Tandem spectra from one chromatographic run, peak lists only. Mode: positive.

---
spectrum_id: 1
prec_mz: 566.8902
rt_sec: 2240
moz: [70.9489,109.1094,158.9636,204.2012,226.9519,227.9554,228.9576,230.8765,283.0643,294.9529,347.2467,349.2515,534.2746,563.3549]
intensity: [5,6,73,6,100,17,9,7,6,6,5,5,7,8]

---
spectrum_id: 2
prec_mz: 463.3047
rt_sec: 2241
moz: [116.9657,126.0630,127.0365,128.0453,158.9648,164.1037,171.1013,186.0824,199.1012,200.1019,316.6747,338.1670,395.9442,463.3029]
intensity: [3,4,6,3,6,4,4,6,4,3,3,4,4,100]

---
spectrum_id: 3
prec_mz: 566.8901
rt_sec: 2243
moz: [90.9802,152.9070,158.9627,193.0508,226.9507,227.9527,267.2704,277.0574,294.9392,303.2051,362.9287,481.2485,506.1516,565.3033]
intensity: [7,7,61,7,100,12,7,7,25,7,7,7,6,7]

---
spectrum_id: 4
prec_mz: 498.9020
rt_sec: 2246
moz: [90.9739,158.9644,226.9508,227.9577,228.0706,228.9638,252.8698,277.1341,293.2391,294.9207,363.1586,424.2439,497.2598,497.3247]
intensity: [8,100,49,9,9,8,7,8,7,7,7,7,9,17]

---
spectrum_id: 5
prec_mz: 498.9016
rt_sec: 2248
moz: [121.0123,153.0058,158.0922,158.9636,159.1847,205.0949,226.9503,262.2277,314.1177,321.2522,366.8914,409.2983,496.2961,497.3188]
intensity: [9,9,8,100,8,10,54,9,8,9,8,8,9,14]

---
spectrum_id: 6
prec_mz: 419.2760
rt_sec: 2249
moz: [142.0590,146.9803,155.0653,221.0532,224.8676,275.1214,293.1407,294.1535,298.0322,322.4020,333.1741,405.4121,417.3032,419.2787]
intensity: [6,5,5,5,6,6,16,6,7,5,5,6,7,100]

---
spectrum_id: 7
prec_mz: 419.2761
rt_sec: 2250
moz: [112.0488,127.0371,141.0481,146.9799,155.0727,175.1437,180.0004,221.0430,293.1369,295.1403,321.1476,333.1742,350.1783,419.2788]
intensity: [3,7,4,11,4,3,5,4,6,4,3,5,3,100]

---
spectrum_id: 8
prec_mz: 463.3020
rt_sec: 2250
moz: [111.0444,113.0513,135.1105,158.9591,191.0224,215.0892,226.9588,226.9936,333.1713,337.1663,391.2255,393.1945,450.2888,463.3057]
intensity: [9,5,5,8,6,6,6,5,5,6,5,6,6,100]

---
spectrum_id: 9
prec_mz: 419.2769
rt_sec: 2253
moz: [111.0400,143.0300,146.9832,155.0674,169.0442,171.0654,174.0707,217.0833,293.1353,294.1357,321.1444,416.3029,417.3102,419.2799]
intensity: [4,4,9,5,4,6,4,5,11,4,7,5,5,100]

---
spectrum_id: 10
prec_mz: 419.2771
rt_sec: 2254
moz: [111.0447,127.0367,142.0621,146.9827,158.0819,160.1195,172.0631,173.1269,184.0825,199.0961,215.1411,321.1433,362.1957,419.2776]
intensity: [7,6,5,8,7,5,5,5,7,5,5,20,5,100]

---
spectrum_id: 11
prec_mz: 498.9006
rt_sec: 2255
moz: [121.0132,137.0107,158.9628,159.9721,176.9804,222.9020,226.0616,226.9509,227.9577,294.9417,363.1998,429.2944,497.2236,497.3284]
intensity: [9,10,100,9,13,8,8,69,11,8,9,9,8,8]

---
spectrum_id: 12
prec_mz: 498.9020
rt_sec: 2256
moz: [90.9773,121.0154,156.9461,158.9632,161.0263,223.1075,226.0471,226.9500,227.9565,228.9609,294.9434,431.2844,469.2707,497.2495]
intensity: [18,8,8,100,11,8,8,66,8,9,9,8,7,8]

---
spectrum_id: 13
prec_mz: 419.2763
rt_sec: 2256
moz: [132.9890,141.0574,142.0587,146.9842,163.0788,171.0666,200.0772,221.0574,293.1347,321.1413,349.1920,350.1779,361.2581,419.2785]
intensity: [5,5,12,6,6,12,6,7,13,8,6,6,6,100]

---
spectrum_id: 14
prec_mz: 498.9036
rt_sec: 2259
moz: [90.9766,122.0176,134.9971,158.9639,163.0229,226.9520,227.9568,228.9957,314.1424,411.2164,434.2395,496.5266,496.5710,497.2537]
intensity: [14,7,7,100,8,76,8,8,8,10,10,8,9,8]

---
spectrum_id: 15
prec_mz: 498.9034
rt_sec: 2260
moz: [90.9775,91.9816,121.0140,122.0180,158.9641,207.0948,226.9521,227.9633,228.9617,365.1570,416.2113,495.5845,496.2668,496.8475]
intensity: [15,6,9,7,100,7,48,7,7,8,7,7,6,8]

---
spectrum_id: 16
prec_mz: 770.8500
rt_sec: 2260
moz: [93.8571,158.9642,195.0023,208.1871,226.9522,227.9481,228.9496,294.9372,360.9077,362.9297,430.9167,434.9003,498.9138,634.8889]
intensity: [5,20,8,6,100,9,6,19,5,33,15,6,9,5]

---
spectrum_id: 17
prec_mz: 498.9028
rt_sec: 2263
moz: [90.9779,92.9860,115.0679,121.0092,153.0010,158.9653,159.9672,226.9522,227.1350,231.1282,231.9183,294.9377,359.2051,497.2422]
intensity: [16,8,7,14,9,100,10,45,8,8,14,13,8,10]

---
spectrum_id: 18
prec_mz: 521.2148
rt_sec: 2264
moz: [105.0321,158.9666,177.0905,178.0981,185.1563,226.9619,271.2476,282.2818,303.1646,327.0912,375.2463,399.1907,494.9148,521.2174]
intensity: [7,7,60,11,8,7,7,7,7,8,7,11,7,100]

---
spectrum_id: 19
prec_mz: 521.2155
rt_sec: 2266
moz: [105.0343,177.0915,178.0954,193.0484,195.1021,200.9490,245.0349,313.0994,345.1383,377.1927,399.1843,414.2232,519.3338,521.2155]
intensity: [7,37,8,4,5,5,4,4,7,6,9,5,5,100]

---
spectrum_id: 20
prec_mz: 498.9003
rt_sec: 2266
moz: [90.9798,105.0368,123.0401,137.0021,158.9638,163.1550,177.0921,226.9494,228.9487,230.9308,279.1847,361.2049,381.3129,497.3369]
intensity: [21,14,9,10,100,10,35,72,10,10,12,10,9,9]

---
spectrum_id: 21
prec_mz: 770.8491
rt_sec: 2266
moz: [90.9814,120.9694,158.9634,204.0874,226.9507,227.9527,294.9362,299.0215,362.9248,430.9167,431.9414,498.9034,566.8979,567.1764]
intensity: [3,4,5,5,100,5,19,4,24,14,4,5,5,4]

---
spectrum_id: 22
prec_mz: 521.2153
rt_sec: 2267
moz: [105.0317,123.0530,177.0895,178.0968,179.0985,205.0784,252.8643,345.1339,363.2660,377.1965,399.1797,514.4145,519.3021,521.2197]
intensity: [8,5,59,9,4,5,4,7,5,7,17,5,5,100]

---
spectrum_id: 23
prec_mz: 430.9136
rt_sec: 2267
moz: [90.9759,120.9786,129.9827,142.0638,158.9652,159.9693,177.0369,226.9549,299.1946,309.2750,343.2147,365.1340,373.3071,429.3445]
intensity: [19,7,7,8,100,10,7,17,8,7,7,7,8,11]

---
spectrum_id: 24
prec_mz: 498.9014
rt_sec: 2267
moz: [90.9773,105.0315,121.0144,125.0539,158.9647,159.9702,172.9733,177.0928,178.1000,226.9504,230.9346,295.9480,324.2411,377.1967]
intensity: [16,10,10,10,100,15,10,21,20,72,9,9,10,8]

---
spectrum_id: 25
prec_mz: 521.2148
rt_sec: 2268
moz: [105.0336,117.0914,123.0457,177.0923,178.0925,183.1078,345.1322,345.2379,378.1937,380.1850,399.1838,451.2025,519.2908,521.2169]
intensity: [5,8,7,48,10,6,9,5,6,6,12,6,5,100]

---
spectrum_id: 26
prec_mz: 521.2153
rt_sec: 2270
moz: [105.0345,124.0434,163.1094,177.0892,225.0553,252.8802,281.0396,345.1304,345.2515,377.1811,377.2065,399.1745,419.2069,521.2168]
intensity: [7,7,8,49,9,7,7,8,7,7,12,21,7,100]

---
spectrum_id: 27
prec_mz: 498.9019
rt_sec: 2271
moz: [90.9777,105.0351,111.0396,158.9648,159.9722,163.1450,171.0187,177.0935,226.9518,294.9377,335.2552,362.9164,383.1609,452.2664]
intensity: [15,8,16,100,19,11,9,18,51,9,9,8,8,9]

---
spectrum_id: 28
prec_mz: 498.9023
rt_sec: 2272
moz: [49.0285,90.9786,97.1009,136.1203,153.1311,158.9632,162.9973,171.1328,177.0905,223.1130,226.9512,295.9501,432.2759,497.3640]
intensity: [9,10,9,11,10,100,10,9,21,10,83,9,10,13]

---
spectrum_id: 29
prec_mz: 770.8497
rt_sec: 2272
moz: [158.9625,177.1446,194.9943,226.9506,294.9362,297.2041,362.9245,363.9305,430.9145,431.9450,432.9218,454.2943,482.2271,498.8916]
intensity: [17,7,6,100,35,6,34,9,27,6,11,7,6,12]

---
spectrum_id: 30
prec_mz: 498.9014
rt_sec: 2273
moz: [90.9760,105.0357,111.0444,139.1149,158.9626,160.0293,177.0894,223.1135,226.9509,228.9459,230.9340,255.1117,294.9351,345.2403]
intensity: [10,7,18,5,100,6,6,7,57,10,10,7,8,6]

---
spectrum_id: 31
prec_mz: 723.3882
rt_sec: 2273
moz: [158.9573,197.1194,200.9534,215.0978,226.9494,244.9822,251.0605,261.1367,474.9380,525.2332,526.2278,553.2633,554.2596,723.3988]
intensity: [9,9,8,10,23,10,12,9,9,34,12,100,45,68]

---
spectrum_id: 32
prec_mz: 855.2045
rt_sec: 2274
moz: [184.0742,226.9497,355.0759,356.0735,357.0686,362.9257,371.1124,372.0884,373.1029,431.0687,447.1169,723.3896,745.3866,855.2104]
intensity: [26,31,39,20,25,24,44,21,19,21,17,57,21,100]

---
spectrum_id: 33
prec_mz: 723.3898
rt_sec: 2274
moz: [189.0122,251.0431,270.9770,348.3120,366.9072,525.2313,526.2371,540.9040,553.2645,554.2665,555.2651,591.2699,647.4716,723.3884]
intensity: [8,15,16,9,8,100,23,9,91,39,18,8,8,62]

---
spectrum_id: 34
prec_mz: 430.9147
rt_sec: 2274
moz: [90.9785,133.0787,153.0085,158.9632,159.9684,221.1183,226.9535,228.9612,263.0954,309.2851,311.3111,345.2370,365.2514,429.3071]
intensity: [29,8,9,100,8,8,24,8,9,9,8,10,8,18]

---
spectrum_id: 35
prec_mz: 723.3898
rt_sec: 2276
moz: [158.9691,177.0156,200.9566,226.9477,251.0458,525.2327,526.2297,527.2296,543.2502,553.2630,554.2743,555.2571,555.2751,723.3908]
intensity: [10,11,17,16,19,90,47,22,13,90,69,20,15,100]

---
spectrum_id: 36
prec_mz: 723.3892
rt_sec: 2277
moz: [158.1224,158.9627,226.9474,251.0537,270.9757,413.2607,525.2299,526.2310,527.2245,553.2644,554.2661,555.2660,686.4119,723.3937]
intensity: [8,7,15,21,7,11,100,53,15,88,21,7,8,68]

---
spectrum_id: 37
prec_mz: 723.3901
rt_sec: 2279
moz: [158.9639,226.9558,251.0519,294.9509,413.2524,525.2275,525.9817,526.2290,527.2326,553.2567,554.2631,668.3847,686.9509,723.3893]
intensity: [4,4,7,5,7,100,4,31,9,39,8,5,4,71]

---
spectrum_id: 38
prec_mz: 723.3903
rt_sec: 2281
moz: [181.1598,251.0343,285.2195,380.2053,381.9568,413.2641,421.2238,429.8091,525.2278,526.2273,527.2407,528.2426,553.2587,723.3851]
intensity: [5,4,5,6,4,5,6,5,100,40,7,6,16,75]

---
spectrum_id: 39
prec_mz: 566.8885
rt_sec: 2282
moz: [90.9744,158.9638,160.9687,161.0218,208.0651,226.9513,227.2014,227.9518,259.1238,294.9335,350.1729,362.9319,501.6805,564.4172]
intensity: [5,61,6,6,5,100,6,8,6,21,6,9,7,6]

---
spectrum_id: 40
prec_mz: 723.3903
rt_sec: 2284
moz: [149.0229,215.0943,227.2057,249.2223,251.0461,329.0793,414.2739,525.2277,526.2252,527.2283,553.2535,554.2565,721.4629,723.3901]
intensity: [6,7,5,6,8,5,7,100,21,13,12,9,7,65]

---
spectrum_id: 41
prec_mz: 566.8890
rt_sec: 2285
moz: [90.9758,133.0759,158.9639,177.1260,226.9503,227.9534,229.2013,294.9350,301.2199,310.3134,362.9330,497.3948,564.0810,565.2629]
intensity: [8,8,95,8,100,13,8,15,10,8,9,8,7,10]

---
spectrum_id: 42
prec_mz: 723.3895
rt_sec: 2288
moz: [106.9526,121.1050,158.9641,226.9559,264.9374,270.9803,295.9537,362.9256,378.9040,450.1527,525.2309,526.2324,540.5233,723.3870]
intensity: [6,6,8,15,7,12,6,13,7,7,100,20,6,22]

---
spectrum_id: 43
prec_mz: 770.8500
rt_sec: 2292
moz: [158.9636,194.9937,198.9783,221.0912,226.9525,294.9360,296.9414,362.9247,363.9324,369.2079,430.9162,437.1877,498.9033,566.8876]
intensity: [14,4,3,3,100,18,5,48,6,6,24,4,5,5]

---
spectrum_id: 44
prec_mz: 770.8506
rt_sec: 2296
moz: [94.9820,158.9644,213.0140,226.9513,227.9543,264.1938,294.9377,295.9397,362.9294,366.8996,430.9171,498.8958,566.8839,634.8622]
intensity: [4,19,4,100,7,4,19,5,31,4,26,8,5,6]

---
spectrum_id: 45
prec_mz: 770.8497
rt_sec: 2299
moz: [158.9659,159.9710,195.0031,226.9509,227.9541,294.9419,295.9549,362.9266,363.9287,430.9169,431.9254,498.9087,499.8827,566.8884]
intensity: [9,4,8,100,5,20,5,41,7,17,10,11,5,6]

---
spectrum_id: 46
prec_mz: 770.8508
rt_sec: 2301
moz: [158.9621,195.0026,226.9515,227.9558,228.9628,278.2323,294.9390,295.9470,362.9248,363.9167,365.2746,430.9181,431.9093,498.9094]
intensity: [10,6,100,5,5,4,27,4,25,5,4,28,5,12]

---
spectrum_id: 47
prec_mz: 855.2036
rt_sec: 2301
moz: [50.0706,158.9593,184.0740,200.9511,224.0719,226.9558,268.0009,270.9743,313.0194,355.0708,362.9235,371.1030,430.9165,619.1467]
intensity: [32,46,97,28,32,100,27,39,26,75,33,38,40,27]

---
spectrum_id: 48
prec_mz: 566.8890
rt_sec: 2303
moz: [90.9765,91.9813,158.9637,159.9699,226.9514,227.9564,244.9666,294.9415,295.9496,362.9299,499.2301,525.3496,563.8745,565.3635]
intensity: [7,4,47,5,100,10,4,8,4,5,4,4,7,5]

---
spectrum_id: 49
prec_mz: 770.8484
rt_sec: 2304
moz: [158.9638,194.9990,226.9505,227.9545,294.9394,345.2402,362.9270,430.9157,431.9499,498.8852,498.9045,499.9025,566.9035,702.3586]
intensity: [24,4,100,11,23,4,35,27,5,5,7,3,9,4]

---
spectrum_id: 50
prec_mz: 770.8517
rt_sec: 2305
moz: [158.9637,195.0044,226.9506,227.9468,294.9395,362.9290,363.9367,364.9294,430.9183,433.9328,484.3798,498.9042,566.9001,568.8600]
intensity: [21,5,100,4,13,28,5,5,22,4,4,5,8,4]

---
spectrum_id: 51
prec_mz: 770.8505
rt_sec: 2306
moz: [158.9634,198.8524,226.9502,227.9631,294.9401,360.9334,362.9269,430.9166,431.9339,432.9205,498.9032,525.9067,566.8934,634.9028]
intensity: [14,4,100,7,18,3,51,20,3,3,9,4,5,4]

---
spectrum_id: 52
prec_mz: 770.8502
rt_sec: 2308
moz: [158.9653,226.9514,227.9559,294.9418,295.1086,317.6850,362.9251,363.9181,430.9168,434.9561,498.9012,500.8930,634.8893,700.3550]
intensity: [14,100,7,28,3,3,46,5,15,4,3,3,3,3]

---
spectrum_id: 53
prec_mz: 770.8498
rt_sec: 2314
moz: [158.9635,194.9957,226.9512,227.9562,294.9406,295.9395,329.9119,362.9260,430.9182,431.9374,432.9250,498.9037,566.9026]
intensity: [20,5,100,10,21,6,3,30,25,3,4,4,5]

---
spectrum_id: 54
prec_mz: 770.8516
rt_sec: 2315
moz: [131.1487,158.9672,200.9508,226.9523,227.9521,294.9388,361.2321,362.9279,364.9454,430.9137,431.9036,433.0718,498.9047,502.8781]
intensity: [4,12,6,100,5,16,4,45,6,17,6,4,14,4]

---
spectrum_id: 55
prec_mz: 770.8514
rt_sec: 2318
moz: [158.9632,194.9995,226.9513,227.9566,228.9516,294.9365,295.9293,362.9268,430.9165,431.9071,473.9196,498.8944,500.9193,702.8967]
intensity: [17,5,100,7,7,25,7,50,20,4,3,9,4,4]

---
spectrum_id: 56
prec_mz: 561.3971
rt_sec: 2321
moz: [129.0517,158.9638,222.1455,225.0998,351.2246,360.3470,379.1721,393.1858,433.2986,539.5340,559.3385,559.3866,559.5136,561.3977]
intensity: [3,2,3,2,2,3,6,6,2,2,4,2,2,100]

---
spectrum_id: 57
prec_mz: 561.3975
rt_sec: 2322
moz: [144.0791,184.0588,361.2962,376.2527,379.1716,380.1759,393.1791,403.2795,462.2682,479.2838,519.3481,531.5791,559.3278,561.4007]
intensity: [3,2,2,2,9,3,3,2,2,2,2,2,2,100]

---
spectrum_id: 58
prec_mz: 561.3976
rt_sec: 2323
moz: [105.0254,207.0339,215.1093,226.9473,233.1066,292.2451,379.1722,390.2966,393.1854,407.2889,525.3766,559.3372,559.3965,561.3962]
intensity: [3,3,6,5,3,3,12,3,11,4,4,5,4,100]

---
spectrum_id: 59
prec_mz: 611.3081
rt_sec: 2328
moz: [133.0852,135.0049,195.1131,200.9541,225.1116,226.9525,270.9733,271.0537,295.9434,343.2262,404.9064,417.0541,609.2911,611.3109]
intensity: [3,3,3,5,3,5,3,3,3,3,3,3,4,100]

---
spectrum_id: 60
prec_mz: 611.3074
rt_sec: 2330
moz: [132.9886,134.9981,135.0384,151.0357,158.9673,200.9468,202.9971,226.9549,243.9208,270.9760,283.2711,609.3181,609.3956,611.3107]
intensity: [7,11,6,5,5,14,5,8,6,12,6,7,12,100]

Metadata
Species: Pseudomonas aeruginosa
Acquired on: maXis
Preparation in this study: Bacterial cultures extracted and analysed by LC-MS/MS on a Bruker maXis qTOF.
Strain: PAO1 phzF2 transposon mutant
Genotype: phzF2 transposon insertion mutant
Data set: Paeruginosa PAO1 - PhzF2 metabolomics
